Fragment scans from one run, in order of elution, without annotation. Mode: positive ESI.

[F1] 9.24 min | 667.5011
     mass       int
 664.5100       100
 665.0111        73
 665.5104        43
 173.1543        14
 655.9957        12
 656.4992        11
 231.1948         9
 115.1123         7
 117.0918         7
 233.1746         6
 656.9969         4
 269.7183         4
 658.9725         4
 658.4666         3

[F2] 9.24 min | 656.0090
     mass       int
 173.1548       100
 115.1129        50
 298.7419        50
 233.1773        43
 269.7222        39
 117.0926        34
 214.1570        33
 272.2026        29
 327.7644        28
 356.7771        28
 463.3619        28
 347.2783        27
 289.2372        26
 328.2623        25
 231.1968        23
 365.2841        23
 357.2767        22
 234.1710        22

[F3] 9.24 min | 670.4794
     mass       int
 667.4901       100
 666.9894        76
 667.9913        51
 670.4713        30
 668.4914        16
 658.4736         5
 231.1944         4
 658.9793         4
 173.1538         4
 659.4800         4
 445.3243         3

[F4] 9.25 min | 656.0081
     mass       int
 173.1532       100
 115.1113        69
 231.1941        66
 298.7397        53
 233.1749        46
 327.7615        35
 269.7181        30
 117.0925        27
 241.1968        25
 291.2180        22
 243.1728        20
 159.1379        20
 175.1331        19
 301.2272        19
 174.1549        18
 272.1996        16
 309.2750        16
 328.2649        16

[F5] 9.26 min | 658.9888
     mass       int
 655.9927       100
 656.4955        86
 656.9957        69
 173.1542        67
 231.1956        59
 301.2146        41
 115.1115        40
 243.1748        39
 327.7617        39
 298.7385        38
 269.7184        36
 175.1281        27
 214.1556        26
 233.1754        24
 299.2404        23
 272.1969        23
 289.2361        18
 482.3669        18

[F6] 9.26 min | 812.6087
     mass       int
 810.1140       100
 809.6123        71
 810.6188        54
 173.1540        31
 231.1963        12
 117.0932        11
 115.1125        10
 809.6944         7
 365.1323         6
 669.4493         6
 801.1017         6
 801.6018         6
 810.7212         6
 427.3010         5
 809.4484         5
 485.3481         5
 371.2426         5
 802.0978         5

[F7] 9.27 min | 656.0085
     mass       int
 173.1531       100
 231.1947        43
 298.7398        39
 115.1117        34
 233.1740        34
 269.7185        31
 117.0900        23
 289.2372        21
 270.2203        17
 175.1342        17
 299.2419        16
 243.1782        16
 174.1564        14
 327.7609        14
 301.2157        14
 328.2611        13
 356.7814        13
 357.2886        12

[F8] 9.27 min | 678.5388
     mass       int
 365.1336       100
 674.9761        82
 675.4769        82
 675.9775        62
 676.4772        45
 366.1392        41
 667.4587        41
 173.1526        31
 337.1059        30
 115.0740        29
 670.0093        27
 271.1290        22
 461.2739        21
 182.0783        20
 207.0317        20
 312.7529        19
 177.0936        18
 665.9938        18

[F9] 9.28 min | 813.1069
     mass       int
 810.6145       100
 810.1143        82
 809.6152        72
 813.0966        61
 811.1146        45
 115.1105        26
 173.1530        15
 117.0903        12
 231.1967        12
 243.1760        10
 365.1340         9
 371.2383         8
 370.2595         7
 803.5710         7
 751.4493         6
 369.2558         6
 372.2399         6
 810.5262         6

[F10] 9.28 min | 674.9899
     mass       int
 365.1370       100
 337.1022        71
 670.9713        71
 671.4698        70
 173.1532        47
 115.1131        44
 672.4831        44
 669.9987        38
 232.1974        34
 142.0540        33
 271.2142        30
 673.0054        30
 117.0917        29
 281.1886        29
 468.3119        29
 312.7635        28
 668.1401        28
 501.2962        27

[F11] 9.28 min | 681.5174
     mass       int
 679.0243       100
 678.5220        48
 365.1361        38
 679.5324        33
 337.1027        25
 678.4544        21
 366.1386        21
 677.9556        21
 117.0896        11
 173.1512        11
 175.1306        10
 115.1093        10
 678.8338        10
 678.9437        10
 313.2594         8
 678.3438         7
 109.0760         7
 231.2005         7

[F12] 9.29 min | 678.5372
     mass       int
 675.4753       100
 674.9778        96
 365.1365        75
 675.9781        57
 337.1064        38
 173.1539        34
 115.1116        25
 666.9543        21
 676.4770        18
 366.1355        18
 655.9993        18
 670.5010        17
 255.2344        15
 676.9795        15
 670.0140        12
 312.7566        11
 656.4843        11
 282.2603        10

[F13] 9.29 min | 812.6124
     mass       int
 810.1151       100
 809.6151        78
 810.6156        49
 173.1531        18
 117.0905        16
 115.1129        10
 231.1929         9
 233.1734         7
 175.1325         6
 801.1082         6
 189.1476         5
 802.1063         5
 365.1318         5
 270.2223         5
 299.2530         4
 406.3290         4
 232.1552         4
 289.2420         4

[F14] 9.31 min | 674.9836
     mass       int
 674.9749       100
 365.1348        29
 670.9686        19
 671.4816        13
 337.1014        13
 666.9607        10
 670.0341         9
 173.1537         8
 672.5031         8
 505.8207         7
 655.9814         7
 670.5358         7
 666.4496         7
 251.1621         7
 656.4856         7
 289.2420         6
 340.9481         6
 107.9702         6

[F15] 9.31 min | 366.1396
     mass       int
 366.1378       100
 282.9590        12
 175.8683        12
 244.1446        12
 123.1160        11
 230.8636        10
 270.8741        10
 347.3063        10
 243.1014        10

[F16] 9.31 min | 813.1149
     mass       int
 810.1132       100
 809.6090        78
 810.6183        67
 811.1179        28
 173.1525        17
 175.1380        12
 231.1979        12
 365.1346         9
 232.1997         8
 115.1128         8
 801.5878         7
 117.0912         6
 174.1573         6
 485.3410         6
 429.2809         6
 233.1804         6
 809.0974         5
 261.2109         5

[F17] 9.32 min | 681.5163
     mass       int
 678.5291       100
 679.0286        50
 679.5301        30
 365.1371        20
 677.9501        17
 337.1066        17
 678.4547        16
 366.1418        12
 338.1075        12
 670.5229        10
 678.9528        10
 231.1979         8
 173.1555         7
 289.2317         6
 406.3318         5
 677.5110         5
 679.3597         5
 678.0182         5

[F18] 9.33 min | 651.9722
     mass       int
 649.9868       100
 649.4839        98
 173.1536        51
 231.1940        46
 337.1038        45
 356.7846        28
 269.7209        28
 270.2259        26
 299.2405        26
 336.7648        21
 327.7646        20
 347.2695        20
 338.1082        18
 115.1132        17
 289.2359        17
 175.1311        15
 116.0787        15
 328.2566        15

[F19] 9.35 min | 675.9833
     mass       int
 365.1349       100
 337.1045        72
 672.9712        71
 173.1614        51
 670.0199        42
 666.9672        38
 366.1348        37
 672.5309        36
 673.4136        34
 276.2702        32
 587.7712        30
 671.9678        30
 117.0618        29
 184.8885        29
 231.1900        29
 425.2752        29
 666.4684        29
 234.8896        28

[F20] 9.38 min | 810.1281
     mass       int
 810.1188       100
 173.1548        15
 365.1334        10
 117.0924         8
 231.1939         8
 233.1770         6
 115.1116         5
 366.1475         4
 174.1565         4
 801.5994         4
 387.2645         4
 540.4160         3
 115.0817         3
 487.3250         3
 802.1047         3
 405.3228         3
 803.9905         3
 175.1333         3

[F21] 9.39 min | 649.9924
     mass       int
 649.9894       100
 337.1059        32
 173.1573        27
 338.1082        17
 467.8137        15
 117.0928        13
 115.1211        11
 208.9244        11
 255.1575        11
 376.8655        11
 551.6586        11
 343.8213        11
 608.7786        11
 646.5042        11
 186.8933        10
 233.1721        10
 337.2724        10
 365.1477        10

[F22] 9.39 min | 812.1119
     mass       int
 809.6159       100
 810.1158        85
 173.1529        19
 365.1363        12
 801.1006         9
 366.1390         8
 175.1334         8
 802.0992         7
 115.1132         7
 117.0928         7
 231.1955         6
 174.1539         6
 809.7750         6
 233.1745         6
 808.6340         5
 809.9123         5
 298.7445         4
 369.2576         4

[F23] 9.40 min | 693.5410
     mass       int
 173.1542       100
 685.0154        81
 231.1973        57
 691.5146        41
 115.1104        32
 243.9550        30
 117.0898        30
 691.8847        30
 175.1281        29
 291.2074        27
 521.2056        27
 565.3116        27
 686.0173        27
 310.2408        25
 141.1103        24
 525.9231        24
 692.0156        24
 483.3302        23

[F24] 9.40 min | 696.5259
     mass       int
 693.5299       100
 694.0312        75
 694.5323        30
 115.1115        14
 685.0114        10
 115.0763        10
 173.1537        10
 693.8630         9
 694.4304         9
 362.9019         8
 693.4441         8
 175.1330         7
 356.7809         7
 473.1305         7
 693.0117         7
 687.5213         6
 107.9681         6
 546.8776         6

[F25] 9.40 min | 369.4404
     mass       int
 367.1442       100
 256.9101        37
 367.1919        37
 231.8494        35
 287.2660        33

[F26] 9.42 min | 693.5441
     mass       int
 173.1537       100
 687.9896        65
 115.1112        60
 117.0921        57
 685.0198        56
 233.1746        53
 686.0189        51
 175.1324        50
 241.2054        44
 685.5222        43
 289.2314        40
 269.7160        39
 687.4872        33
 347.2803        29
 691.5137        28
 304.2331        26
 683.8029        26
 323.2987        25

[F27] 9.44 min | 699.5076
     mass       int
 696.5125       100
 696.0086        62
 697.0109        56
 697.5148        18
 698.0068         6
 231.1904         5
 687.4937         5
 272.1972         5
 115.1100         5
 243.1732         4
 687.9976         4
 688.5125         3

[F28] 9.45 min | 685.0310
     mass       int
 173.1543       100
 272.1999        43
 298.7390        39
 117.0912        38
 327.7561        30
 115.1103        29
 231.1964        29
 269.7198        28
 301.2169        25
 683.4943        22
 299.2451        22
 356.7832        22
 174.1553        19
 215.1661        19
 385.7950        18
 233.1760        17
 234.1790        16
 405.3181        15

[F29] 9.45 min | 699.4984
     mass       int
 696.5127       100
 696.0090        70
 697.0112        67
 699.4917        30
 697.5126        22
 687.4880         7
 173.1536         5
 115.1117         4
 231.1951         4
 679.4657         4
 695.5292         4
 214.1550         4
 243.1734         4
 429.2822         3
 445.3115         3
 697.9704         3
 688.0022         3

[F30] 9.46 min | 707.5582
     mass       int
 365.1354       100
 707.5494        40
 703.9908        22
 366.1387        22
 704.4985        20
 705.0098        18
 173.1560        17
 540.7491        14
 337.1062        13
 107.9703        12
 564.3909        11
 696.4519        11
 704.1769        11
 705.5197        11
 539.7278        10
 233.1714         9
 448.3139         9
 699.1476         9

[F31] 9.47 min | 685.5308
     mass       int
 173.1547       100
 269.7200        72
 231.1958        70
 117.0920        60
 115.1113        56
 289.2374        52
 299.2447        50
 298.7435        45
 175.1338        42
 415.3258        41
 327.7597        35
 347.2818        30
 233.1755        28
 356.7862        27
 683.8359        26
 272.1946        24
 328.7613        24
 290.2450        23

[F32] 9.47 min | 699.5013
     mass       int
 696.5121       100
 696.0098        61
 697.0131        54
 699.4921        20
 697.5115        18
 173.1535         8
 688.0007         5
 117.0899         3

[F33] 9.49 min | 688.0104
     mass       int
 173.1541       100
 685.0163        95
 685.5166        79
 686.0220        68
 231.1951        52
 117.0923        45
 115.1113        43
 688.0004        37
 269.7185        30
 298.7420        27
 233.1736        24
 289.2349        21
 330.2385        21
 241.2056        20
 291.2177        20
 272.1988        18
 299.2469        18
 301.7196        17

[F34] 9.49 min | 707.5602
     mass       int
 365.1352       100
 704.4973        37
 705.0038        31
 703.9905        21
 366.1358        15
 705.4960        14
 699.0293        13
 115.1126        12
 705.9891        10
 173.1512         9
 340.3060         8
 321.9653         8
 291.1950         7
 340.2400         7
 466.3012         7
 696.4056         7
 380.7931         7
 453.7731         7

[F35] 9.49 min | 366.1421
     mass       int
 366.1394       100
 243.0982        17
 141.1127         8
 324.3400         8
 364.3629         8
 156.1750         8
 214.9677         8
 105.0322         7
 161.8962         7
 238.2166         7

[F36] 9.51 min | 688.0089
     mass       int
 685.5173       100
 173.1544        79
 685.0167        72
 231.1956        45
 686.0245        39
 327.7607        28
 298.7392        24
 115.1121        24
 233.1772        19
 269.7198        19
 117.0921        18
 289.2379        18
 243.1761        17
 175.1335        14
 272.1989        13
 347.2789        11
 301.7216         9
 308.2433         9

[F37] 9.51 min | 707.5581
     mass       int
 365.1349       100
 704.4966        70
 704.9967        59
 366.1390        38
 703.9944        37
 173.1524        20
 705.4974        18
 704.2603        16
 705.9944        12
 552.3325        12
 668.7325        11
 680.6565        11
 292.3022        10
 309.2090        10
 254.9130         9
 323.2965         9
 651.6353         9
 307.2543         9

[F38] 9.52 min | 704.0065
     mass       int
 703.9998       100
 365.1356        57
 115.1114        44
 700.4993        42
 699.9911        40
 700.9933        34
 702.1884        25
 366.1394        23
 173.1533        18
 163.0773        17
 369.7935        13
 281.1795        13
 701.4924        11
 301.2307        10
 690.8870        10
 591.9387         9
 520.8657         9
 535.8548         9

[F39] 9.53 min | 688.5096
     mass       int
 685.0174       100
 173.1537        98
 685.5198        74
 231.1974        43
 117.0912        42
 115.1126        34
 686.0237        31
 269.7174        26
 688.5006        23
 347.2773        21
 272.1940        20
 356.7856        20
 233.1733        19
 175.1313        19
 289.2369        18
 327.7607        17
 270.2236        16
 301.2205        14

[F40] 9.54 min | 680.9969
     mass       int
 679.0107       100
 678.5064        91
 173.1518        70
 365.1369        65
 680.9888        42
 117.0896        38
 337.1046        34
 298.7484        30
 174.1534        28
 366.1342        27
 175.1302        27
 115.1127        26
 269.7198        25
 327.7602        22
 423.8292        17
 231.1967        16
 233.1741        16
 385.7973        16

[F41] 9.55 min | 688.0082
     mass       int
 685.0201       100
 685.5151        80
 173.1540        64
 231.1964        34
 686.0236        32
 269.7197        30
 174.1574        25
 115.1126        23
 233.1737        21
 298.7397        17
 117.0917        16
 289.2373        16
 301.2161        14
 175.1322        11
 327.7626        11
 272.2007        11
 251.1890        10
 350.8351         9

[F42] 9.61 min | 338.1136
     mass       int
 338.1091       100
 184.8893        29
 153.1042        20
 255.0524        20

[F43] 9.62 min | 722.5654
     mass       int
 117.0921       100
 714.5423        72
 715.0542        54
 720.7800        52
 115.0771        46
 261.1467        44
 714.7727        44
 173.1547        43
 446.0768        43
 301.2133        41
 644.4178        40
 720.5371        40
 478.8344        38
 708.1757        38
 270.2233        37
 327.7596        37
 720.8898        37
 416.2870        35

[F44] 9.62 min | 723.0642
     mass       int
 721.3257       100
 175.1353        30
 715.5276        26
 337.1028        22
 115.1093        21
 714.0372        21
 714.5382        19
 720.5851        19
 599.2823        17
 184.1285        17
 233.1754        17
 173.1545        16
 327.7560        15
 719.5432        15
 467.3062        14
 538.7624        14
 717.7524        14
 306.3174        14

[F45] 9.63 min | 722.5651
     mass       int
 115.1094       100
 173.1518        90
 231.1994        85
 117.0913        62
 715.0376        61
 720.2084        59
 714.0316        56
 714.5426        52
 719.8846        51
 233.1774        48
 365.1297        46
 133.0892        43
 330.7357        43
 721.0339        43
 366.1322        39
 388.8818        39
 407.3023        39
 717.0175        39

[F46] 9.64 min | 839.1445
     mass       int
 839.1360       100
 173.1534        29
 117.0899        15
 366.1360        13
 101.0983        11
 836.1710        11
 293.9017        10
 505.0965        10
 115.1103         9
 174.1534         9
 300.2445         9
 336.7686         9
 365.1361         9
 155.1381         9
 596.4777         9
 679.4894         9
 837.1486         9
 139.9202         8

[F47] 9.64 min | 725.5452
     mass       int
 723.0505       100
 722.5521        83
 723.5577        48
 173.1535        21
 115.1118        12
 117.0909        11
 722.3166        10
 714.5432         8
 715.5574         7
 231.1964         7
 723.3270         6
 233.1752         5
 496.3901         5
 721.3282         5
 115.0763         5
 715.0390         5
 721.9202         5
 209.1169         5

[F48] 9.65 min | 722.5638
     mass       int
 115.1125       100
 714.5365        93
 117.0921        88
 231.1956        83
 714.0374        78
 298.7428        77
 173.1532        72
 233.1741        55
 720.5412        48
 249.2052        34
 715.0408        34
 552.8497        32
 175.1297        31
 718.5180        31
 291.2174        28
 365.1382        28
 386.9239        25
 721.0531        25

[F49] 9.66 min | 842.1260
     mass       int
 839.1404       100
 839.6388        98
 838.6344        85
 842.1166        83
 840.1385        47
 173.1545        28
 840.6207        22
 233.1747        19
 117.0927        16
 116.0851        15
 365.1381        15
 837.5533        15
 174.1550        14
 838.9154        13
 115.1138        12
 133.0869        12
 776.5685        12
 175.1312        11

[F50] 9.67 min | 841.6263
     mass       int
 839.1340       100
 838.6368        84
 841.6169        62
 839.6392        50
 173.1540        19
 231.1966        14
  97.1008        11
 830.6208        10
 117.0919         9
 115.1129         9
 159.1405         8
 232.2007         8
 259.9207         8
 838.5181         8
 243.1762         7
 233.1805         7
 369.7952         7
 371.2446         7

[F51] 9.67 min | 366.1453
     mass       int
 366.1407       100
 243.0947        12
 225.8912         9
 201.0710         9
 355.8240         9
 107.9650         9
 157.0981         9
 186.8796         9
 129.9882         8

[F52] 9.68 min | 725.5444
     mass       int
 723.0540       100
 722.5521       100
 723.5567        63
 173.1542        14
 117.0910         9
 714.0386         5
 175.1330         5
 115.1106         5
 714.5450         5
 231.1964         4
 715.0424         4
 269.7295         3

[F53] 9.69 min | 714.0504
     mass       int
 173.1530       100
 233.1734        45
 115.1120        39
 269.7188        35
 231.1947        33
 327.7594        32
 270.2161        31
 711.8876        27
 711.2300        25
 711.5511        25
 177.0882        21
 712.2230        18
 712.5018        18
 289.2383        17
 711.4333        17
 377.1960        16
 385.8036        15
 243.1741        14

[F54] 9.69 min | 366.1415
     mass       int
 366.1377       100
 135.1152         8
 141.1103         7
 156.1426         7
 243.0925         7
 197.9769         6

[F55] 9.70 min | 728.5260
     mass       int
 725.5316       100
 725.0291        88
 726.0342        61
 726.5363        19
 173.1536         8
 115.1116         6
 717.0172         6
 726.2230         5
 214.1551         4
 231.1961         4
 387.2672         4
 724.5164         4
 659.4647         3
 716.5143         3

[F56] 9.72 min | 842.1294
     mass       int
 839.1375       100
 838.6407        77
 839.6426        47
 840.1400        28
 233.1753        12
 839.2272        12
 839.4739        10
 115.1098        10
 173.1533        10
 289.2323         9
 117.0899         9
 231.1951         7
 593.4196         7
 835.3550         6
 175.1321         6
 833.0845         6
 233.0711         6
 249.1968         6

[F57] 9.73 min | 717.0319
     mass       int
 714.0384       100
 714.5381        96
 173.1537        57
 715.0426        42
 115.1110        39
 231.1957        39
 289.2353        30
 272.1963        26
 117.0906        21
 233.1762        21
 377.1935        20
 174.1597        18
 175.1320        17
 327.7622        17
 244.1664        17
 299.7462        14
 378.1995        14
 443.8459        14

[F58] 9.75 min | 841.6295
     mass       int
 839.1385       100
 839.6384        70
 838.6353        62
 173.1535        15
 231.1943        13
 429.2885        10
 289.2406         9
 117.0919         9
 838.5070         8
 115.1127         8
 839.0350         7
 159.1364         7
 232.1979         6
 311.2258         5
 115.0721         5
 233.1709         5
 830.6245         5
 728.0103         5

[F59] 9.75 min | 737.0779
     mass       int
 737.0692       100
 735.4878        54
 733.5115        37
 734.0198        37
 728.3054        24
 733.0122        23
 443.8584        22
 585.0753        22
 355.2618        21
 371.2400        21
 734.5175        21
 173.1501        20
 728.5683        19
 258.9922        19
 131.0900        18
 227.2035        18
 521.3239        18
 174.1563        17

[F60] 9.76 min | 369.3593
     mass       int
 176.1427       100
 141.9098        83
 279.2957        69
 163.1534        66
 273.1827        66
 335.2309        66
 367.1386        66
 367.3355        66

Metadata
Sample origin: Homo sapiens
Acquired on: maXis
Material: skin swab
Project: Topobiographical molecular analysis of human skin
